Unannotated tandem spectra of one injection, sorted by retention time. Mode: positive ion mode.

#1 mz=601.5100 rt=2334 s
584.5546:34 583.5860:39 345.2536:43 315.2631:559 314.2823:999 313.2540:486 271.2416:39 270.1954:66 269.1757:50 265.2868:30

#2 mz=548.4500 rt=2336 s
531.3545:521 530.4501:613 503.4012:331 490.5039:186 488.3024:159 449.3955:999 448.5181:449 270.2152:290 239.1543:334 237.2122:354

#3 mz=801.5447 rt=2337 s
784.7122:219 784.0708:314 783.2716:109 742.6233:50 629.6211:110 616.6383:48 219.9919:41 219.1447:999 203.1788:67 183.9967:216

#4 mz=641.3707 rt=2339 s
623.5295:120 596.3112:67 595.4207:49 578.5936:52 456.3235:53 299.9916:40 298.0780:55 282.0639:82 280.9737:66 194.9385:999

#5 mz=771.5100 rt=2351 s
753.6731:110 712.5754:67 673.5273:88 599.5740:999 598.6647:128 597.6432:75 577.5431:144 459.2071:135 433.2771:96 194.9239:194

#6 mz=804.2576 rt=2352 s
741.1743:604 619.6782:271 519.1534:251 503.1403:999 445.1042:451 429.1071:611 371.1078:542 355.1003:438 297.0575:184 281.0308:472

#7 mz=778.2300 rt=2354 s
743.1222:999 505.1205:258 504.1456:88 503.1922:159 447.1668:138 445.2176:94 431.0582:122 429.1925:93 373.0844:188 281.0343:128

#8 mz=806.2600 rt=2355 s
743.1122:999 505.1197:795 504.2156:339 431.1070:459 429.1711:287 373.0636:349 371.0844:303 355.0914:276 281.0067:422 184.0545:398

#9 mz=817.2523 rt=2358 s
800.6052:143 799.7664:145 759.7085:80 758.7450:61 633.6342:999 632.5953:109 601.5508:413 600.5931:350 599.5599:81 184.0691:154

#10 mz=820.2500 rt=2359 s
757.2650:46 391.2608:43 313.2747:69 272.1789:42 222.0122:796 195.0014:999 184.0721:480 176.9917:54 124.0355:120 120.9655:352

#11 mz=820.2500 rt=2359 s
719.5900:212 648.5656:652 647.5754:999 635.6259:100 625.6284:121 621.5736:152 576.6015:108 575.6147:138 221.9497:348 195.0184:177

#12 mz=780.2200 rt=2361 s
745.0980:999 721.5984:101 507.0989:155 506.1609:156 505.2143:169 449.1864:84 447.2233:82 432.0805:89 431.1535:96 373.1301:125

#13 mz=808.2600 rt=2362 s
751.4442:522 745.3257:618 623.5465:999 507.2614:350 506.1201:335 505.1258:358 431.1560:249 373.0908:290 357.0863:303 184.0924:433

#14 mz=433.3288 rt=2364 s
322.9013:166 320.9084:250 307.1763:193 293.1107:220 289.0853:900 275.0907:999 148.9415:352 141.0629:604 127.0450:508 85.1180:254

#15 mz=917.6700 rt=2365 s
899.6609:31 471.3838:590 470.3862:999 469.3908:650

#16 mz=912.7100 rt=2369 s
895.4619:176 894.7611:393 852.5551:105 828.7174:93 825.7451:169 807.5636:93 793.5289:324 792.5956:999 727.7272:257 287.0993:126

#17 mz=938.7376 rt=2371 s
922.4752:162 921.7659:264 920.6987:319 879.7400:159 856.7330:214 850.7897:191 793.6282:377 792.6589:999 754.4846:158 643.6470:152

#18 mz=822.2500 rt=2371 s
639.4854:29 622.4793:28 223.0166:44 222.0123:416 195.0013:100 185.0753:56 184.0721:999 124.9989:51 124.0362:64 120.9655:213

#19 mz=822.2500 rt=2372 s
804.7152:726 803.7671:308 762.6532:225 720.5867:616 649.6499:622 637.6687:999 622.6044:576 575.6015:431 221.9231:663 183.9892:342

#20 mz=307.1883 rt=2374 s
289.1286:362 166.9631:323 148.9769:999 141.0991:255 99.1208:75 85.1179:214

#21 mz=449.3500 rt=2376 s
309.1886:200 308.1462:165 291.1062:999 290.1395:979 289.1703:423 143.1400:140 142.1066:499 141.0952:785 99.0921:150 86.0991:84

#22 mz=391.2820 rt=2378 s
373.2961:72 279.0698:999 260.9453:230 166.9609:209 148.9229:976 113.0546:332 71.0988:141

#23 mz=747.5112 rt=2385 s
730.7030:332 729.6349:708 688.7106:269 687.6084:233 649.6301:643 606.5891:450 575.5530:700 469.4501:295 463.1916:320 184.0139:999

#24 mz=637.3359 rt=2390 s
637.3381:999 581.2377:229 525.1755:111 431.1719:637 393.0845:54 375.1098:104 367.2011:202 337.1907:73 311.1389:134 281.1285:75

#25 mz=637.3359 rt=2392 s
581.2891:564 432.1388:79 431.2090:999 417.1812:41 375.1223:382 367.1877:126 353.1885:210 297.1152:135 285.1275:57 229.1169:44

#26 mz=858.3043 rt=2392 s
841.7493:132 772.6158:821 771.5594:999 761.6763:72 760.6831:83 674.5948:939 673.5826:596 652.6051:198 651.6848:150 207.9397:155

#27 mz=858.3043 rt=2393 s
771.4819:582 770.4736:176 673.5121:402 651.5299:188 487.2184:60 283.0171:79 207.9965:999 184.0718:143 120.9654:222 100.1118:54

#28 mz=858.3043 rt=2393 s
840.5619:118 839.6885:52 772.3329:38 771.5214:940 770.5406:427 769.7318:47 760.5852:100 673.5861:999 651.4946:169 207.9958:86

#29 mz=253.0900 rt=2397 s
235.1862:999 217.1501:367 210.9349:940 207.1869:144 197.1651:77 195.0007:853 193.1375:136 177.0622:57 168.9547:58 151.0411:84

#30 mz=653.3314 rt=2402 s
635.5963:23 597.3257:251 447.2234:999 417.1636:27 401.2609:42 391.1328:196 383.2135:45 369.2045:55 353.2014:70 323.2580:22

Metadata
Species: Mus musculus
Mass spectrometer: LTQ Orbitrap Velos
Sample: time: 2 days; treatment: mock infection (PBS); method: lipidomics LC-MS/MS positive mode, LTQ Orbitrap Velos; material: lung
Study: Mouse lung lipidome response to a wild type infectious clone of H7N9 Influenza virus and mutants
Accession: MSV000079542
